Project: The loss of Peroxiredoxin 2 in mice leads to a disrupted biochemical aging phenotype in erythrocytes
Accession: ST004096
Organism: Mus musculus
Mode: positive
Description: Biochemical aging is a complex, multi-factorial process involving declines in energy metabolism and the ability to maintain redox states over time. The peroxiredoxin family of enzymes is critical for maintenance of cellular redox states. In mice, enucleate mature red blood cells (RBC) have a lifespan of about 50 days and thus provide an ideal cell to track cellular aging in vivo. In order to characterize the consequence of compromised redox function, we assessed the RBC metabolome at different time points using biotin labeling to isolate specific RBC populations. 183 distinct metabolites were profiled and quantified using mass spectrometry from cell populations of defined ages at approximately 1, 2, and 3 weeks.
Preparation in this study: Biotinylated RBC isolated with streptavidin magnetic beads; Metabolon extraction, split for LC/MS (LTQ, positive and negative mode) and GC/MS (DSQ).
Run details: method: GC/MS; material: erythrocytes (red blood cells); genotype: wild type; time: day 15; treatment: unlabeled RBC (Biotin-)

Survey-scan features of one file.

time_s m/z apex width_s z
715 237.2 7.2e4 1 -
715 228.0 6.4e4 1 -
715 286.1 6.3e4 1 -
716 253.0 1.5e5 2 -
716 216.9 1.4e5 2 -
716 145.9 6.6e4 2 -
716 205.3 6.5e4 1 -
716 177.2 6.7e4 1 -
717 56.0 7.4e4 1 -
717 96.5 7.8e4 2 -
717 314.4 5.9e4 2 -
717 96.0 8.7e4 3 -
717 70.9 6.2e4 2 -
718 76.1 6.9e4 1 -
718 190.7 6.6e4 2 -
718 281.1 1.0e5 9 -
719 205.9 6.9e4 2 -
720 221.2 6.8e4 1 -
720 193.2 5.8e4 2 -
720 77.1 1.2e5 2 -
720 355.2 7.9e4 1 1
720 103.2 5.9e4 2 -
720 299.2 2.7e5 1 1
720 217.2 7.6e4 1 -
720 221.1 6.2e4 3 -
721 208.1 1.7e5 11 -
721 211.1 1.7e5 1 1
721 342.2 1.6e5 1 -
721 227.0 1.4e5 1 -
721 315.2 1.4e5 1 -
721 129.0 7.4e4 2 -
721 343.2 6.9e4 1 1
721 242.2 5.9e4 1 -
721 206.2 8.3e4 4 -
722 149.1 1.0e5 3 -
722 67.2 1.8e5 3 -
722 66.1 6.1e4 2 -
722 66.9 1.2e5 2 -
722 337.3 1.1e5 1 -
722 80.0 8.0e4 1 -
722 94.3 7.9e4 1 -
722 129.5 7.3e4 2 -
722 135.2 6.1e4 1 -
723 116.5 1.0e5 2 -
723 148.3 7.2e4 5 -
723 146.0 9.3e4 2 -
723 202.2 9.2e4 1 -
723 193.1 6.4e4 2 -
723 96.1 2.6e5 1 -
723 69.1 1.9e5 2 -
723 98.1 1.4e5 1 -
723 144.9 1.2e5 2 -
723 68.2 1.0e5 2 -
723 82.1 8.3e4 1 -
723 57.1 7.2e4 2 -
723 79.2 6.9e4 1 -
723 111.0 6.0e4 1 -
724 84.1 1.5e5 1 -
724 131.1 1.5e5 2 -
724 132.3 1.4e5 1 -
724 74.2 1.4e5 4 -
724 83.1 1.3e5 2 -
724 81.1 1.3e5 2 -
724 72.2 1.3e5 4 -
724 95.1 1.2e5 2 -
724 54.2 1.0e5 2 -
724 56.3 1.0e5 1 -
724 80.7 9.0e4 2 -
724 109.1 7.5e4 2 -
724 110.1 7.3e4 1 -
724 338.4 6.9e4 2 -
724 70.1 6.4e4 4 -
724 94.1 6.3e4 1 -
724 222.2 5.8e4 1 -
724 145.2 1.3e5 2 -
724 68.7 1.0e5 2 -
724 217.2 8.2e4 2 -
724 93.1 7.3e4 4 -
724 148.0 6.7e4 7 -
725 146.4 9.3e4 1 -
726 300.2 6.0e4 2 -
726 148.3 5.7e4 2 -
727 191.1 9.7e4 1 -
727 206.2 8.7e4 2 -
727 96.1 8.8e4 2 -
728 149.1 6.1e4 2 -
729 71.4 7.9e4 1 -
729 131.1 2.8e5 1 -
729 206.7 2.4e5 3 -
729 343.3 1.7e5 1 -
729 297.4 1.2e5 1 -
729 95.2 9.5e4 4 -
729 143.1 7.4e4 2 -
729 148.0 7.2e4 3 -
729 133.1 2.5e5 1 1
729 57.2 1.7e5 2 -
729 69.1 1.7e5 1 -
729 130.1 1.6e5 2 -
729 201.2 1.6e5 1 -
729 340.1 1.5e5 3 -
729 144.3 1.2e5 1 -
729 146.2 1.1e5 2 -
729 56.1 1.1e5 1 -
729 83.1 1.1e5 2 -
729 71.0 1.0e5 1 -
729 81.1 8.7e4 1 -
729 98.1 8.0e4 1 -
729 97.2 7.5e4 1 -
729 89.0 6.9e4 2 -
729 68.2 6.8e4 1 -
729 313.4 6.5e4 2 -
729 185.2 5.9e4 1 -
729 128.6 1.7e5 2 -
729 67.0 1.0e5 1 -
729 93.0 7.1e4 4 -
730 96.1 7.0e4 2 -
730 193.2 6.3e4 2 -
731 280.7 6.7e4 5 -
731 191.1 8.5e4 1 -
731 156.3 2.5e5 1 -
731 172.2 1.4e5 1 -
731 160.2 1.4e5 1 -
731 142.1 1.2e5 1 -
731 201.1 1.1e5 1 -
731 86.0 1.1e5 1 -
731 170.2 1.1e5 1 -
731 154.2 8.8e4 1 -
731 99.8 6.0e4 1 -
731 132.3 5.9e4 2 -
732 72.4 1.5e5 2 -
732 155.9 1.2e5 2 -
732 157.2 9.8e4 1 -
732 59.1 9.1e4 1 -
732 115.0 8.8e4 2 -
732 214.3 7.2e4 2 -
732 129.9 6.2e4 2 -
732 208.3 1.2e5 4 -
733 299.2 8.7e4 3 -
734 281.1 1.2e5 8 -
734 74.0 6.5e4 3 -
734 96.0 8.0e4 3 -
735 149.0 7.1e4 3 -
736 204.8 6.2e4 2 -
736 133.2 6.0e4 2 -
736 299.0 1.0e5 2 -
736 148.1 7.4e4 2 -
736 76.9 6.0e4 1 -
737 146.8 1.4e5 1 -
739 75.2 1.9e5 2 -
740 281.3 9.1e4 2 -
740 209.1 1.1e5 4 -
740 146.7 8.0e4 2 -
740 71.2 5.8e4 3 -
740 193.2 5.8e4 2 -
741 206.2 1.7e5 2 -
741 95.2 6.8e4 3 -
741 77.4 6.3e4 1 -
741 204.3 1.1e5 1 -
742 205.9 6.4e4 1 -
744 104.1 2.5e5 1 -
744 119.1 1.5e5 1 -
744 69.1 1.5e5 1 -
744 301.5 1.3e5 1 -
744 134.1 1.2e5 2 -
744 106.1 1.0e5 1 1
744 300.2 8.8e4 1 -
744 96.2 7.6e4 2 -
744 54.1 7.3e4 1 -
744 65.0 6.6e4 2 -
745 55.1 2.7e5 2 -
745 71.1 2.7e5 1 -
745 89.9 2.2e5 1 -
745 77.1 2.0e5 1 -
745 117.1 1.6e5 1 -
745 56.1 1.4e5 1 -
745 78.0 1.3e5 1 -
745 85.1 1.3e5 1 -
745 103.2 1.1e5 1 -
745 70.2 1.1e5 2 -
745 79.0 1.1e5 1 -
745 72.2 8.2e4 2 -
745 97.1 7.9e4 2 -
745 65.3 7.8e4 1 -
745 89.1 7.6e4 2 -
745 67.1 7.4e4 1 -
745 135.1 6.5e4 1 -
745 118.0 5.9e4 1 -
745 130.8 5.9e4 2 -
745 66.0 8.7e4 2 -
745 83.1 6.9e4 2 -
746 205.8 6.9e4 2 -
747 146.4 1.1e5 2 -
747 76.9 6.6e4 3 -
748 190.9 8.6e4 3 -
748 354.9 6.5e4 2 -
748 429.3 6.1e4 2 1
748 221.1 8.4e4 1 -
749 131.1 7.8e4 1 -
749 191.2 8.3e4 2 -
750 93.0 8.0e4 1 -
750 129.0 7.8e4 1 -
750 133.2 8.3e4 3 -
750 217.3 7.3e4 2 -
750 205.2 7.2e4 1 -
751 206.3 1.1e5 2 -
751 72.0 7.1e4 2 -
751 193.2 6.3e4 2 -
753 146.5 1.0e5 1 -
753 72.5 7.7e4 1 -
754 299.2 1.3e5 2 1
754 97.0 7.5e4 3 -
754 83.0 7.2e4 1 -
754 82.1 5.8e4 1 -
754 56.2 5.7e4 1 -
755 57.2 1.0e5 2 -
755 221.1 6.5e4 3 -
755 116.6 8.8e4 2 -
755 106.0 8.6e4 2 -
755 67.1 2.1e5 1 -
755 77.1 2.0e5 2 -
755 81.1 1.8e5 2 -
755 93.1 1.7e5 1 -
755 55.1 1.6e5 2 -
755 105.1 1.6e5 1 -
755 106.2 1.4e5 2 -
755 133.0 1.3e5 3 -
755 146.4 1.2e5 2 -
755 95.1 1.1e5 2 -
755 119.1 1.1e5 1 -
755 131.1 1.1e5 2 -
755 120.2 9.6e4 1 -
755 92.1 9.2e4 2 -
755 94.2 9.0e4 2 -
755 149.4 8.4e4 1 -
755 78.0 7.4e4 2 -
755 76.0 6.8e4 2 -
755 150.1 6.8e4 1 -
755 107.1 6.4e4 2 -
756 91.1 2.3e5 1 -
756 117.1 2.3e5 1 -
756 72.2 1.4e5 1 -
756 69.1 1.2e5 1 -
756 129.1 9.4e4 1 -
756 115.1 7.4e4 1 -
756 118.0 5.9e4 1 -
756 206.3 1.1e5 3 -
756 193.1 6.5e4 3 -
757 259.3 1.1e5 1 -
757 191.3 5.8e4 1 -
757 145.3 5.8e4 4 -
759 57.2 7.1e4 2 -
759 146.4 6.8e4 2 -
759 283.2 6.4e4 2 -
759 56.1 1.1e5 1 -
759 96.1 1.4e5 1 -
759 95.2 8.8e4 2 -
759 55.2 8.6e4 1 -
759 97.1 7.0e4 1 -
759 79.0 6.3e4 2 -
759 129.1 6.1e4 2 -
760 148.1 9.8e4 3 -
760 281.3 9.4e4 2 -
760 80.1 6.2e4 3 -
761 176.9 5.8e4 1 -
761 208.9 9.4e4 2 -
761 221.2 8.7e4 2 -
761 72.4 1.2e5 2 -
761 67.1 6.3e4 3 -
762 148.1 8.5e4 3 -
762 133.1 1.1e5 4 -
762 206.2 7.7e4 5 -
762 282.1 1.1e5 2 -
763 299.1 1.3e5 2 1
763 318.2 7.2e4 1 -
763 192.3 5.8e4 2 -
763 95.3 6.8e4 1 -
763 149.2 6.5e4 1 -
764 71.9 7.7e4 4 -
764 132.2 6.6e4 3 -
764 131.2 6.2e4 1 -
765 282.3 6.7e4 2 -
765 193.0 6.7e4 2 -
766 281.9 6.2e4 3 -
766 59.1 6.4e4 2 -
767 81.1 5.9e4 1 -
768 206.4 1.5e5 1 -
768 128.8 6.5e4 2 -
768 191.2 8.5e4 3 -
768 341.1 7.5e4 4 -
768 94.7 5.9e4 1 -
768 76.2 7.1e4 2 -
769 117.1 7.1e4 3 -
769 131.2 6.3e4 1 -
770 280.9 1.2e5 2 -
770 205.1 7.3e4 1 -
770 132.6 5.8e4 4 -
771 245.0 1.8e5 1 1
771 193.1 8.3e4 3 -
771 204.2 8.2e4 2 -
771 245.4 6.5e4 2 -
771 66.0 6.0e4 2 -
771 77.0 8.9e4 2 -
771 148.2 7.6e4 4 -
771 71.1 6.3e4 2 -
772 72.0 7.3e4 1 -
773 209.1 1.3e5 5 -
773 341.1 9.8e4 3 -
773 221.1 7.6e4 2 -
773 282.2 7.1e4 4 -
773 72.3 1.2e5 2 -
773 54.9 5.8e4 4 -
774 96.4 7.2e4 1 -
775 206.1 9.0e4 4 -
776 149.2 7.8e4 1 -
777 96.1 1.3e5 1 -
777 190.9 7.2e4 2 -
777 221.1 6.5e4 2 -
777 74.2 7.9e4 3 -
778 130.9 7.3e4 2 -
778 206.2 1.0e5 2 -
779 72.6 2.0e5 1 -
779 149.3 6.8e4 3 -
779 129.2 7.0e4 2 -
779 206.6 2.3e5 2 -
779 205.3 7.0e4 6 -
780 97.1 6.0e4 2 -
780 59.1 6.7e4 1 -
782 282.2 8.2e4 2 -
782 327.2 5.9e4 1 1
782 72.1 6.9e4 3 -
783 341.1 7.5e4 6 -
783 96.1 9.1e4 4 -
783 192.7 7.2e4 3 -
784 331.4 2.8e5 1 -
784 69.0 1.7e5 1 -
784 134.2 1.0e5 2 -
784 70.2 9.5e4 1 -
784 106.1 9.1e4 1 -
784 328.6 7.7e4 1 -
784 120.1 6.3e4 1 -
784 68.1 5.8e4 1 -
784 90.0 2.5e5 1 -
784 78.2 2.3e5 1 -
784 117.0 1.5e5 1 -
784 56.1 1.4e5 1 -
784 119.2 1.2e5 1 -
784 83.2 1.1e5 1 -
784 85.1 1.1e5 1 -
784 65.1 9.9e4 1 -
784 118.1 8.9e4 1 -
784 79.2 8.5e4 1 -
784 89.1 8.3e4 2 -
784 103.1 7.8e4 1 -
784 67.1 6.5e4 2 -
784 299.1 1.1e5 3 -
784 53.2 6.0e4 2 -
785 221.1 9.4e4 1 -
785 373.3 6.1e4 1 -
786 372.3 9.2e4 1 -
786 356.1 5.9e4 1 -
786 355.2 7.9e4 2 -
786 149.1 2.3e5 1 1
786 206.4 1.7e5 2 -
786 57.0 1.1e5 2 -
786 167.0 1.1e5 1 -
787 72.5 1.9e5 2 -
787 148.1 9.3e4 1 -
787 71.2 9.3e4 2 -
787 70.0 6.1e4 1 -
787 74.2 1.1e5 8 -
787 341.2 7.3e4 5 -
788 129.3 6.5e4 3 -
789 96.1 8.9e4 7 -
789 283.2 6.5e4 3 -
789 134.2 5.8e4 2 -
789 146.4 7.3e4 3 -
790 105.1 7.3e4 1 -
790 117.1 7.1e4 5 -
790 145.2 6.0e4 1 -
790 299.2 9.5e4 3 1
790 91.0 7.2e4 2 -
790 79.2 6.6e4 1 -
790 81.1 5.8e4 1 -
790 72.4 1.6e5 2 -
790 282.3 7.6e4 5 -
791 132.4 9.3e4 2 -
791 193.0 6.4e4 5 -
791 206.0 8.1e4 3 -
792 57.2 6.0e4 3 -
792 135.1 7.0e4 3 -
792 91.3 6.4e4 2 -
792 66.0 5.8e4 8 -
792 59.1 7.4e4 2 -
792 312.4 7.4e4 2 -
793 129.1 1.1e5 2 -
793 128.8 6.9e4 2 -
793 131.1 6.4e4 6 -
793 72.0 1.1e5 3 -
793 371.3 7.0e4 1 -
793 95.3 6.7e4 1 -
